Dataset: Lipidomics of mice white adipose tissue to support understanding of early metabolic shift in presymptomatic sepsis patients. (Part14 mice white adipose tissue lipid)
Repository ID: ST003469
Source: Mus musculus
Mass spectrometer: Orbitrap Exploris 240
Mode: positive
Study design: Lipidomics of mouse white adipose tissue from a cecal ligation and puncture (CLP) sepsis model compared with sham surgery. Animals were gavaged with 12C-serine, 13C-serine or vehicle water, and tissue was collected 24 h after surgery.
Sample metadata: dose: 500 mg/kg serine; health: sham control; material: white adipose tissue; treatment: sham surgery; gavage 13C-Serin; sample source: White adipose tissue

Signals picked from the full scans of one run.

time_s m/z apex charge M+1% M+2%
431 299.062 4.5e5 - - -
431 454.462 4.1e5 1 41 -
432 909.545 7.5e5 - - -
432 816.263 5.7e5 1 78 -
433 864.231 3.5e5 - - -
433 627.535 7.7e5 1 46 -
433 912.200 6.0e5 1 71 67
433 968.261 4.6e5 1 98 -
433 910.219 3.6e5 3 115 -
434 940.231 3.5e5 1 80 88
435 887.564 1.2e6 1 53 19
435 906.315 5.5e5 1 88 84
436 1000.267 4.4e5 1 83 87
437 820.527 4.3e5 1 52 20
437 630.510 4.2e5 1 37 -
438 804.551 2.4e6 1 50 19
438 866.524 3.8e5 1 62 -
439 862.288 6.7e5 1 81 68
443 748.527 1.3e6 1 46 13
443 722.512 5.3e5 1 40 -
443 582.509 3.6e5 - - -
443 742.575 4.4e5 - - -
445 554.478 1.2e6 1 42 -
445 559.433 8.6e5 1 42 7
445 575.407 6.3e5 1 39 14
447 680.480 4.5e5 1 55 -
447 586.438 6.7e5 1 48 -
448 659.528 1.4e6 1 47 10
448 727.572 3.6e5 - - -
448 788.233 1.1e6 - - -
448 790.232 6.7e5 1 56 -
449 609.593 8.7e5 1 43 -
449 835.219 3.3e5 - - -
450 857.185 3.7e6 - - -
450 873.160 3.5e6 1 81 70
450 858.185 3.2e6 1 83 45
450 537.507 1.5e6 - - -
450 518.493 2.3e6 1 45 12
450 819.263 1.9e6 1 46 -
450 558.486 1.5e6 1 37 -
